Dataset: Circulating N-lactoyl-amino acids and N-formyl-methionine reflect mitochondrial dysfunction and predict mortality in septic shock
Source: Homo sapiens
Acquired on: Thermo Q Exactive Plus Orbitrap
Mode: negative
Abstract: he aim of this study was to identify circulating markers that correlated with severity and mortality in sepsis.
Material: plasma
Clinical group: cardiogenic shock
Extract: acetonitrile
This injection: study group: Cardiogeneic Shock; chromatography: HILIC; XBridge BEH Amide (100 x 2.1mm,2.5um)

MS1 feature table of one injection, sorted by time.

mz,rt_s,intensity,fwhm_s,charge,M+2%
166.003,287,1.9e5,9,-,-
163.040,287,1.8e5,6,-,-
590.109,287,1.7e5,6,-,-
466.205,287,1.7e5,5,-,-
305.039,287,1.6e5,6,-,-
797.096,287,1.1e5,6,-,-
202.049,287,1.1e5,8,-,-
172.045,287,1.1e5,7,-,-
561.120,287,1.1e5,5,-,-
93.035,287,9.8e4,8,-,-
119.050,287,8.9e4,7,-,-
376.062,287,6.0e4,5,-,-
445.012,287,6.0e4,8,-,-
106.044,287,5.7e4,6,-,-
135.971,287,3.9e4,29,-,-
365.071,288,9.6e5,6,-,-
366.109,288,8.4e5,9,-,-
360.130,288,6.7e5,5,1,-
262.070,288,4.6e5,8,1,-
324.073,288,4.2e5,9,1,-
111.031,288,3.7e5,6,-,-
112.015,288,3.5e5,8,-,-
216.036,288,3.3e5,14,1,-
122.000,288,2.8e5,9,-,-
140.023,288,2.1e5,8,-,-
166.029,288,1.1e5,5,-,-
410.147,288,9.6e4,6,-,-
401.062,288,8.2e4,5,-,-
529.093,288,8.0e4,6,-,-
405.138,288,7.5e4,4,-,-
277.074,288,7.2e4,22,-,-
238.025,288,6.7e4,5,-,-
208.061,288,6.4e4,5,-,-
158.939,288,5.6e4,15,-,-
467.091,288,5.6e4,6,-,-
344.073,288,4.6e4,6,-,-
164.065,288,4.2e4,19,-,-
233.155,288,4.1e4,11,-,-
101.061,289,8.9e5,5,-,-
736.131,289,3.9e5,5,-,-
217.083,289,2.7e5,7,-,-
339.092,289,2.6e5,6,-,-
541.265,289,2.1e5,6,-,-
139.021,289,8.9e4,12,-,-
88.988,289,8.1e4,11,-,-
287.077,289,7.4e4,8,-,-
199.170,289,7.1e4,30,-,-
148.040,289,6.9e4,24,-,-
198.992,289,5.1e4,7,-,-
377.137,289,4.2e4,7,-,-
146.082,290,6.5e5,6,1,-
189.088,290,5.9e5,7,-,-
513.141,290,2.9e5,6,-,-
338.088,290,2.8e5,6,-,-
246.992,290,1.6e5,6,-,-
181.951,290,1.4e5,9,-,-
194.906,290,1.2e5,9,-,-
187.036,290,7.8e4,6,-,-
123.902,290,6.4e4,19,-,-
181.000,290,6.3e4,13,-,-
536.162,290,6.2e4,5,-,-
199.007,290,4.5e4,6,-,-
506.151,291,9.9e5,5,1,-
150.055,291,8.5e5,6,-,-
348.070,291,6.3e5,6,-,-
426.014,291,4.2e5,5,-,-
483.148,291,3.9e5,5,1,-
471.126,291,3.8e5,5,-,-
191.020,291,3.6e5,13,-,-
389.084,291,2.5e5,7,-,-
504.136,291,2.3e5,5,-,-
152.996,291,2.1e5,6,-,-
362.065,291,1.7e5,5,-,-
200.968,291,1.6e5,7,-,-
200.986,291,1.4e5,8,-,-
136.007,291,1.4e5,5,-,-
278.981,291,1.2e5,11,-,-
112.937,291,1.1e5,6,-,-
212.953,291,9.4e4,5,-,-
100.004,291,8.2e4,51,-,-
333.057,291,7.1e4,11,-,-
473.085,292,1.0e6,5,1,-
198.075,292,3.8e5,6,-,-
204.088,292,3.8e5,8,-,-
97.041,292,2.9e5,140,-,-
296.135,292,2.9e5,6,-,-
473.141,292,2.6e5,6,-,-
218.103,292,2.1e5,6,-,-
455.131,292,1.6e5,4,-,-
598.099,292,9.5e4,4,-,-
231.941,292,8.3e4,5,-,-
80.965,292,8.1e4,6,-,-
156.064,292,7.0e4,5,-,-
261.128,292,7.0e4,8,-,-
124.040,292,5.3e4,41,-,-
266.067,294,5.4e5,6,-,-
291.109,294,3.0e5,6,-,-
135.012,294,3.0e5,6,-,-
104.036,294,2.5e5,6,-,-
156.053,294,2.2e5,19,-,-
215.104,294,1.6e5,6,-,-
84.046,294,1.6e5,6,-,-
377.097,294,1.4e5,5,-,-
145.014,294,1.0e5,15,-,-
245.971,294,8.8e4,6,-,-
124.053,294,6.3e4,5,-,-
316.045,294,5.7e4,8,-,-
157.050,294,4.0e4,32,-,-
70.030,294,3.8e4,6,-,-
499.051,295,5.0e5,5,-,-
326.109,295,5.0e5,14,-,-
307.047,295,4.8e5,6,-,-
227.961,295,3.8e5,6,-,-
521.033,295,3.5e5,5,-,-
134.895,295,3.4e5,7,-,-
418.001,295,2.7e5,6,-,-
174.077,295,2.6e5,8,-,-
286.978,295,2.5e5,7,-,-
275.032,295,2.5e5,6,-,-
189.040,295,2.4e5,7,-,-
257.078,295,2.3e5,5,-,-
543.015,295,2.0e5,5,-,-
176.002,295,2.0e5,6,-,-
345.097,295,1.4e5,5,-,-
136.892,295,1.1e5,6,-,-
396.019,295,1.1e5,5,-,-
564.997,295,1.1e5,5,-,-
123.961,295,1.1e5,6,-,-
334.095,295,9.0e4,7,-,-
285.095,295,7.8e4,7,-,-
147.043,295,7.2e4,7,-,-
293.043,295,5.8e4,5,-,-
365.089,295,5.3e4,13,-,-
234.976,295,4.6e4,43,-,-
281.067,296,7.9e5,6,-,-
357.111,296,5.1e5,5,-,-
329.029,296,3.8e5,8,-,-
337.094,296,1.5e5,13,-,-
338.109,296,1.3e5,7,-,-
310.114,296,1.2e5,5,-,-
476.025,296,1.1e5,6,-,-
164.000,296,1.1e5,7,-,-
364.092,296,8.1e4,8,-,-
229.083,296,8.0e4,5,-,-
336.657,296,7.8e4,6,-,-
223.098,296,7.1e4,6,-,-
150.017,296,4.9e4,5,-,-
327.064,296,4.8e4,5,-,-
255.087,297,4.3e5,11,1,-
102.020,297,3.8e5,12,-,-
452.138,297,3.6e5,5,-,-
334.081,297,2.0e5,8,-,-
106.041,297,8.7e4,48,-,-
672.306,297,8.2e4,6,1,-
298.160,297,7.9e4,8,-,-
290.088,297,6.8e4,5,-,-
192.029,297,4.6e4,13,-,-
349.125,298,8.5e5,12,1,-
293.069,298,6.4e5,6,-,-
202.108,298,1.9e5,7,-,-
292.072,298,1.7e5,5,-,-
123.056,298,1.4e5,8,-,-
151.051,298,1.1e5,7,-,-
181.966,298,9.7e4,6,-,-
128.072,299,5.4e5,4,-,-
158.119,299,3.4e5,6,-,-
103.060,299,3.1e5,5,-,-
99.007,299,2.1e5,23,-,-
247.093,299,2.0e5,8,-,-
589.271,299,2.0e5,7,-,-
262.129,299,2.0e5,5,-,-
230.115,299,1.9e5,7,-,-
287.161,299,1.8e5,5,-,-
116.972,299,1.2e5,6,-,-
529.204,299,1.1e5,5,-,-
122.025,299,5.6e4,5,-,-
117.019,301,8.8e5,12,-,-
103.004,301,7.9e5,46,-,-
193.017,301,6.1e5,14,-,-
149.055,301,5.2e5,6,-,-
245.043,301,2.2e5,8,-,-
331.070,301,1.8e5,9,-,-
213.113,301,1.7e5,5,-,-
225.077,301,1.6e5,7,-,-
78.986,301,1.5e5,7,-,-
247.040,301,8.7e4,6,-,-
366.117,302,8.2e5,8,-,-
206.010,302,6.6e5,9,-,-
160.061,302,4.5e5,6,-,-
125.024,302,4.3e5,6,-,-
264.088,302,4.1e5,5,-,-
355.145,302,3.7e5,8,-,-
142.051,302,3.2e5,8,-,-
264.035,302,2.3e5,9,-,-
442.193,302,1.6e5,9,-,-
209.067,302,1.4e5,7,-,-
397.172,302,9.0e4,6,-,-
125.007,303,8.7e5,6,-,-
291.103,303,5.9e5,8,-,-
390.152,303,4.6e5,5,-,-
248.072,303,4.5e5,10,-,-
203.067,303,3.5e5,6,-,-
202.072,303,3.1e5,5,-,-
306.086,303,3.1e5,5,-,-
173.093,303,3.1e5,6,-,-
353.157,303,3.0e5,6,-,-
211.039,303,2.9e5,3,-,-
243.062,303,2.5e5,6,-,-
332.166,303,2.5e5,6,-,-
231.099,303,2.2e5,8,-,-
236.060,303,2.2e5,10,-,-
292.140,303,2.0e5,14,-,-
512.171,303,2.0e5,6,-,-
115.053,303,1.5e5,5,-,-
340.125,303,1.2e5,10,-,-
243.124,303,1.2e5,5,-,-
309.088,303,1.2e5,6,-,-
280.086,303,1.1e5,6,-,-
108.030,303,8.6e4,10,-,-
379.146,304,1.0e6,15,-,-
366.150,304,1.0e6,8,-,-
176.039,304,9.8e5,7,-,-
132.067,304,9.7e5,6,-,-
356.102,304,8.8e5,6,1,-
201.113,304,8.3e5,6,-,-
334.126,304,8.0e5,8,-,-
370.181,304,7.7e5,8,-,-
185.057,304,6.1e5,6,-,-
326.146,304,5.8e5,7,-,-
296.135,304,5.4e5,7,-,-
160.025,304,4.7e5,17,-,-
506.151,304,4.5e5,6,-,-
125.004,304,4.2e5,6,-,-
340.146,304,2.7e5,7,-,-
362.122,304,2.7e5,8,-,-
278.118,304,2.2e5,10,-,-
324.094,304,2.2e5,8,-,-
369.121,304,2.0e5,9,-,-
147.066,304,1.7e5,5,-,-
302.155,304,1.5e5,8,-,-
344.134,304,1.4e5,14,-,-
192.034,304,1.2e5,10,-,-
269.088,305,9.0e5,13,1,-
335.649,305,8.6e5,7,2,-
75.000,305,7.6e5,8,-,-
175.025,305,5.1e5,17,-,-
129.019,305,4.7e5,22,-,-
185.069,305,4.0e5,10,-,-
241.093,305,3.9e5,5,-,-
113.021,305,3.5e5,10,-,-
199.098,305,3.3e5,8,-,-
102.046,305,3.2e5,13,-,-
264.072,305,2.8e5,10,-,-
179.029,305,2.5e5,12,-,-
237.091,305,2.5e5,14,-,-
407.096,305,2.4e5,13,-,-
401.076,305,2.4e5,13,-,-
159.030,305,2.0e5,19,-,-
293.176,305,1.5e5,21,-,-
247.101,305,1.3e5,13,-,-
235.020,305,1.3e5,10,-,-
157.062,305,1.3e5,6,-,-
107.042,305,1.2e5,8,-,-
179.090,305,1.1e5,8,-,-
133.051,306,9.3e5,5,-,-
311.666,306,9.2e5,7,-,-
543.281,306,8.3e5,5,-,-
318.114,306,7.0e5,7,-,-
219.045,306,5.9e5,8,-,-
272.098,306,5.8e5,12,-,-
491.729,306,5.3e5,6,2,-
253.057,306,5.3e5,14,-,-
145.062,306,4.6e5,8,-,-
86.025,306,4.0e5,7,-,-
249.062,306,3.8e5,5,-,-
494.739,306,3.5e5,7,-,-
119.039,306,3.0e5,8,-,-
112.985,306,2.9e5,7,-,-
305.023,306,2.5e5,15,-,-
341.109,306,1.9e5,13,-,-
405.209,306,1.9e5,8,-,-
111.009,306,1.9e5,16,-,-
307.084,306,1.6e5,9,-,-
225.055,306,1.4e5,15,-,-
327.100,306,1.3e5,13,-,-
91.004,306,1.2e5,14,-,-
175.061,306,1.1e5,9,-,-
324.131,308,7.1e5,3,-,-
485.166,308,6.8e5,3,-,-
163.025,308,6.4e5,20,-,-
81.035,308,3.4e5,12,-,-
321.080,308,2.9e5,16,-,-
133.014,308,2.7e5,16,-,-
624.339,308,2.5e5,6,-,-
335.129,308,2.5e5,10,-,-
313.114,308,2.4e5,9,-,-
179.069,308,2.2e5,20,-,-
109.041,308,2.1e5,12,-,-
401.191,308,1.4e5,12,-,-
133.027,308,1.3e5,7,-,-
269.060,308,1.3e5,9,-,-
99.009,309,9.8e5,8,-,-
131.046,309,9.2e5,5,-,-
88.041,309,8.4e5,5,-,-
317.130,309,7.6e5,5,-,-
222.047,309,7.2e5,12,-,-
159.077,309,5.7e5,7,-,-
342.123,309,5.1e5,7,1,-
329.109,309,5.1e5,7,-,-
156.027,309,3.4e5,12,-,-
547.169,309,2.9e5,14,-,-
505.146,309,1.7e5,8,-,-
261.059,310,5.4e5,13,-,-
364.137,310,5.0e5,10,-,-
309.119,310,4.7e5,6,-,-
231.082,310,4.4e5,10,-,-
275.108,310,4.1e5,12,-,-
553.189,310,3.7e5,14,-,-
171.066,310,3.6e5,6,-,-
127.001,310,3.5e5,15,-,-
271.067,310,3.2e5,13,-,-
369.110,310,3.1e5,13,-,-
227.079,310,3.1e5,12,-,-
158.046,310,2.8e5,9,-,-
94.039,310,2.6e5,13,-,-
378.150,310,2.5e5,14,-,-
104.062,310,2.5e5,12,-,-
152.056,310,2.1e5,12,-,-
328.104,310,1.8e5,10,-,-
243.135,310,1.7e5,12,-,-
128.005,310,1.6e5,10,-,-
377.146,310,1.3e5,14,-,-
552.192,310,1.3e5,12,-,-
91.059,310,1.3e5,8,-,-
97.030,311,1.0e6,12,-,-
115.040,311,9.8e5,12,-,-
183.069,311,8.8e5,10,-,-
148.052,311,8.7e5,12,-,-
104.035,311,7.9e5,12,-,-
244.094,311,7.7e5,12,-,-
99.045,311,6.8e5,12,-,-
76.040,311,6.5e5,10,-,-
112.017,311,6.2e5,12,-,-
122.045,311,5.9e5,12,-,-
107.035,311,5.5e5,12,-,-
77.016,311,4.3e5,12,-,-
120.057,311,2.9e5,13,-,-
169.070,311,2.7e5,10,-,-
110.045,311,2.5e5,10,-,-
86.052,311,2.5e5,6,-,-
201.038,311,2.4e5,8,-,-
267.079,311,2.2e5,13,-,-
207.051,311,2.2e5,16,-,-
153.059,311,2.0e5,9,-,-
120.045,311,1.9e5,9,-,-
84.009,311,1.9e5,14,-,-
226.057,311,1.6e5,10,-,-
370.156,311,1.6e5,10,-,-
283.103,311,1.4e5,9,-,-
191.056,311,1.2e5,17,-,-
504.136,312,8.5e5,5,-,-
153.017,312,7.4e5,14,-,-
400.689,312,4.2e5,7,-,-
171.041,312,4.2e5,5,-,-
310.658,312,3.3e5,12,2,-
204.051,312,3.2e5,13,-,-
282.084,312,3.1e5,10,-,-
532.237,312,2.5e5,5,-,-
74.025,312,2.0e5,12,-,-
148.040,312,2.0e5,3,-,-
559.209,312,1.7e5,13,-,-
403.700,312,1.7e5,9,-,-
409.695,312,1.7e5,5,-,-
183.060,312,1.7e5,13,-,-
171.027,312,1.5e5,12,-,-
86.001,312,1.5e5,6,-,-
125.053,312,1.3e5,9,-,-
226.083,312,9.2e4,9,-,-
297.094,313,8.6e5,5,-,-
117.031,313,8.2e5,5,-,-
215.067,313,6.5e5,6,-,-
134.977,313,5.5e5,8,-,-
135.023,313,5.0e5,9,-,-
303.114,313,4.8e5,5,-,-
282.119,313,4.5e5,5,-,-
135.048,313,3.3e5,7,-,-
130.051,313,3.0e5,20,-,-
587.284,313,2.6e5,5,-,-
705.355,313,2.3e5,6,-,-
217.108,313,2.3e5,7,-,-
259.076,313,1.7e5,14,-,-
233.078,313,1.6e5,5,-,-
661.329,314,6.8e5,5,-,-
193.072,314,4.3e5,5,-,-
162.041,314,3.7e5,6,-,-
135.039,314,3.4e5,7,-,-
176.056,314,2.8e5,22,-,-
307.067,314,1.7e5,6,-,-
443.146,314,1.3e5,15,-,-
99.020,314,1.2e5,20,-,-
